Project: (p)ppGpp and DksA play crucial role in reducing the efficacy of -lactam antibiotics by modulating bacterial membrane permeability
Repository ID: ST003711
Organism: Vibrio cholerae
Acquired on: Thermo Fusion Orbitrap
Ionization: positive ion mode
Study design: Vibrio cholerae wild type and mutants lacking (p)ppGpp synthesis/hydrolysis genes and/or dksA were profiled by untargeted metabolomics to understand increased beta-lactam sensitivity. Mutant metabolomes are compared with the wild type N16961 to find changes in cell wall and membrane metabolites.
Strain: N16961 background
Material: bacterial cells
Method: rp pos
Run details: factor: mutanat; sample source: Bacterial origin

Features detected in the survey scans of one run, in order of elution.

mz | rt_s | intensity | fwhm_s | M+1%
167.1067 | 575 | 1.1e4 | 101 | -
162.9737 | 575 | 1.1e4 | 37 | -
545.4022 | 575 | 9.2e3 | 9 | -
325.2714 | 577 | 2.1e4 | 14 | -
845.4641 | 577 | 2.0e4 | 30 | -
141.0911 | 577 | 1.6e4 | 30 | -
193.1223 | 577 | 1.4e4 | 11 | -
227.1643 | 577 | 1.4e4 | 23 | -
540.4470 | 577 | 1.1e4 | 9 | -
80.9480 | 577 | 1.0e4 | 16 | -
496.4208 | 577 | 9.8e3 | 11 | -
501.3761 | 577 | 9.7e3 | 11 | -
388.3423 | 577 | 7.2e3 | 11 | -
271.1304 | 579 | 2.9e4 | 9 | -
135.0805 | 579 | 1.1e4 | 11 | -
239.1252 | 579 | 1.1e4 | 11 | -
118.0686 | 579 | 6.6e3 | 16 | -
237.1488 | 580 | 1.7e4 | 11 | -
303.2894 | 580 | 1.5e4 | 16 | -
660.4601 | 580 | 1.2e4 | 46 | -
711.4463 | 580 | 1.1e4 | 9 | -
457.3499 | 580 | 1.1e4 | 12 | -
219.1368 | 580 | 1.1e4 | 11 | -
233.1533 | 582 | 3.1e4 | 16 | -
823.4831 | 582 | 2.1e4 | 39 | -
467.1021 | 582 | 1.5e4 | 68 | -
162.9912 | 582 | 1.4e4 | 9 | -
251.1616 | 582 | 1.4e4 | 18 | -
207.1378 | 582 | 1.4e4 | 14 | -
189.1274 | 582 | 1.2e4 | 28 | -
175.0358 | 582 | 1.2e4 | 20 | -
155.1067 | 582 | 1.0e4 | 44 | -
339.2894 | 582 | 9.1e3 | 9 | -
127.0754 | 582 | 8.7e3 | 18 | -
164.1046 | 582 | 6.3e3 | 14 | -
379.2818 | 584 | 2.1e4 | 14 | -
828.4009 | 584 | 1.2e4 | 27 | -
144.1383 | 584 | 1.1e4 | 21 | -
269.2113 | 584 | 1.1e4 | 46 | -
141.1638 | 584 | 1.1e4 | 91 | -
208.1543 | 584 | 8.5e3 | 28 | -
120.0198 | 584 | 7.8e3 | 30 | -
140.0319 | 584 | 7.2e3 | 32 | -
245.0785 | 584 | 6.9e3 | 16 | -
244.2271 | 586 | 2.8e4 | 12 | -
328.3211 | 586 | 2.2e4 | 7 | -
806.4181 | 586 | 2.1e4 | 41 | -
478.3679 | 586 | 2.1e4 | 23 | 37
371.1629 | 586 | 1.2e4 | 89 | -
74.0602 | 586 | 1.1e4 | 55 | -
195.0876 | 586 | 8.6e3 | 37 | -
237.1459 | 588 | 3.2e4 | 9 | -
483.2718 | 588 | 2.8e4 | 39 | 26
505.2537 | 588 | 2.7e4 | 39 | -
318.3004 | 588 | 2.2e4 | 5 | -
555.2566 | 588 | 1.8e4 | 14 | -
765.4659 | 588 | 1.1e4 | 39 | -
818.4454 | 588 | 1.1e4 | 20 | -
531.2589 | 588 | 1.1e4 | 11 | -
289.1802 | 588 | 8.5e3 | 18 | -
808.4165 | 588 | 8.3e3 | 11 | -
553.2408 | 589 | 1.6e4 | 18 | -
187.1118 | 589 | 1.4e4 | 16 | -
317.3246 | 589 | 1.4e4 | 9 | -
237.1850 | 589 | 1.3e4 | 34 | -
206.1023 | 589 | 1.2e4 | 171 | -
120.9806 | 589 | 1.1e4 | 23 | -
273.2425 | 589 | 1.0e4 | 68 | -
223.2057 | 589 | 1.0e4 | 50 | -
684.4571 | 589 | 9.8e3 | 39 | -
570.5730 | 589 | 9.2e3 | 25 | -
90.0551 | 589 | 9.1e3 | 32 | -
225.1836 | 589 | 9.1e3 | 27 | -
154.9557 | 589 | 6.9e3 | 14 | -
253.1409 | 591 | 2.1e4 | 20 | -
763.4488 | 591 | 1.3e4 | 37 | -
267.0327 | 591 | 1.3e4 | 117 | -
313.1986 | 591 | 1.0e4 | 53 | -
757.4321 | 591 | 8.9e3 | 37 | -
378.7409 | 593 | 2.3e4 | 48 | -
373.3790 | 593 | 1.9e4 | 18 | -
341.2663 | 593 | 8.4e3 | 25 | -
367.2091 | 595 | 3.0e4 | 11 | -
255.0588 | 595 | 2.4e4 | 44 | -
365.1056 | 595 | 9.8e3 | 32 | -
129.0911 | 595 | 9.7e3 | 9 | -
277.2650 | 595 | 9.3e3 | 18 | -
785.4642 | 595 | 9.2e3 | 11 | -
639.9454 | 595 | 9.0e3 | 12 | -
384.7270 | 595 | 8.9e3 | 25 | -
740.4535 | 595 | 8.6e3 | 25 | -
175.9853 | 595 | 8.5e3 | 133 | -
121.1012 | 595 | 8.5e3 | 20 | -
163.0390 | 595 | 7.8e3 | 25 | -
81.0171 | 595 | 7.0e3 | 23 | -
371.3267 | 596 | 2.9e4 | 7 | -
371.3633 | 596 | 1.2e4 | 14 | -
824.4860 | 596 | 9.6e3 | 32 | -
289.1411 | 598 | 2.3e4 | 7 | -
209.1536 | 598 | 2.3e4 | 11 | -
331.1879 | 598 | 2.0e4 | 7 | -
325.2714 | 598 | 2.0e4 | 7 | -
216.1440 | 598 | 1.5e4 | 9 | -
744.9861 | 598 | 8.6e3 | 30 | -
673.4802 | 598 | 7.7e3 | 16 | -
333.2040 | 598 | 7.6e3 | 7 | -
291.1957 | 600 | 3.3e4 | 11 | -
441.2976 | 600 | 3.2e4 | 75 | 28
335.2191 | 600 | 1.8e4 | 18 | -
728.5100 | 600 | 1.8e4 | 20 | -
754.4795 | 600 | 1.6e4 | 48 | -
247.1696 | 600 | 1.6e4 | 16 | -
739.4503 | 600 | 1.5e4 | 44 | -
168.9802 | 600 | 1.5e4 | 174 | -
721.6471 | 600 | 1.5e4 | 37 | -
711.4527 | 600 | 1.5e4 | 27 | -
386.7255 | 600 | 1.3e4 | 50 | -
320.3160 | 600 | 1.2e4 | 60 | -
617.9332 | 600 | 1.2e4 | 16 | -
485.8431 | 600 | 1.1e4 | 32 | -
94.0652 | 600 | 9.9e3 | 37 | -
846.5256 | 600 | 9.6e3 | 30 | -
453.2809 | 600 | 9.0e3 | 18 | -
696.4893 | 602 | 3.1e4 | 53 | 28
257.1511 | 602 | 3.1e4 | 7 | -
213.1849 | 602 | 2.6e4 | 12 | -
376.3058 | 602 | 2.6e4 | 7 | -
221.1173 | 602 | 2.4e4 | 7 | -
816.4472 | 602 | 2.4e4 | 43 | 39
800.4752 | 602 | 2.0e4 | 36 | -
790.4462 | 602 | 1.2e4 | 39 | -
307.1906 | 602 | 1.2e4 | 30 | -
703.5098 | 602 | 1.1e4 | 34 | -
233.0768 | 602 | 7.8e3 | 18 | -
693.4702 | 604 | 3.3e4 | 69 | 49
369.2976 | 604 | 3.3e4 | 7 | -
727.5073 | 604 | 3.1e4 | 34 | 78
457.3500 | 604 | 3.1e4 | 7 | -
743.9834 | 604 | 2.8e4 | 32 | -
501.3762 | 604 | 2.1e4 | 7 | -
545.4024 | 604 | 1.4e4 | 7 | -
312.1966 | 604 | 1.4e4 | 34 | -
378.7466 | 604 | 1.2e4 | 32 | -
321.2062 | 604 | 9.7e3 | 23 | -
593.4423 | 604 | 9.2e3 | 9 | -
319.0332 | 604 | 7.9e3 | 14 | -
275.2007 | 605 | 2.6e4 | 12 | -
272.2585 | 605 | 1.9e4 | 7 | -
784.4972 | 605 | 1.6e4 | 32 | 57
297.0825 | 605 | 1.6e4 | 48 | -
362.3395 | 605 | 1.1e4 | 7 | -
755.4825 | 605 | 1.1e4 | 21 | -
665.5330 | 605 | 1.1e4 | 20 | -
459.3296 | 605 | 9.6e3 | 9 | -
225.1851 | 605 | 9.3e3 | 25 | -
251.2008 | 605 | 7.9e3 | 11 | -
385.2268 | 605 | 6.3e3 | 18 | -
237.1852 | 607 | 2.8e4 | 5 | -
233.1538 | 607 | 2.2e4 | 7 | -
279.2320 | 607 | 2.1e4 | 11 | -
741.5235 | 607 | 1.9e4 | 53 | -
595.9199 | 607 | 1.8e4 | 20 | 51
525.4787 | 607 | 1.5e4 | 66 | -
370.7483 | 607 | 1.4e4 | 44 | -
791.4812 | 607 | 1.2e4 | 32 | -
379.2484 | 607 | 1.1e4 | 20 | -
304.2302 | 607 | 1.0e4 | 18 | -
277.2161 | 607 | 7.8e3 | 14 | -
522.6486 | 609 | 3.3e4 | 9 | -
259.1905 | 609 | 2.6e4 | 12 | -
298.3469 | 609 | 2.1e4 | 9 | -
690.4958 | 609 | 2.0e4 | 25 | -
269.2116 | 609 | 1.6e4 | 32 | -
272.2042 | 609 | 1.3e4 | 39 | -
259.2057 | 609 | 1.3e4 | 12 | -
576.3846 | 609 | 1.1e4 | 9 | -
571.4292 | 609 | 8.4e3 | 11 | -
191.1431 | 611 | 2.9e4 | 11 | -
573.9068 | 611 | 2.2e4 | 14 | 63
356.3524 | 611 | 1.4e4 | 7 | -
217.1588 | 612 | 2.9e4 | 9 | -
317.2112 | 612 | 1.2e4 | 39 | -
745.4879 | 612 | 9.1e3 | 27 | -
130.1591 | 612 | 9.0e3 | 59 | -
181.0496 | 614 | 3.1e4 | 7 | -
352.2483 | 614 | 2.3e4 | 9 | -
551.8936 | 614 | 2.3e4 | 16 | 88
747.5740 | 614 | 1.8e4 | 46 | -
554.3715 | 614 | 1.7e4 | 12 | -
549.4159 | 614 | 1.4e4 | 9 | -
214.2166 | 614 | 1.2e4 | 11 | -
261.1851 | 614 | 1.1e4 | 12 | -
711.4997 | 614 | 1.1e4 | 48 | -
303.1956 | 614 | 1.0e4 | 37 | -
449.3869 | 616 | 3.2e4 | 5 | -
385.1343 | 616 | 3.0e4 | 7 | -
522.4598 | 616 | 2.9e4 | 66 | -
353.1080 | 616 | 2.6e4 | 7 | -
234.0973 | 616 | 1.3e4 | 107 | -
519.4407 | 616 | 9.4e3 | 34 | -
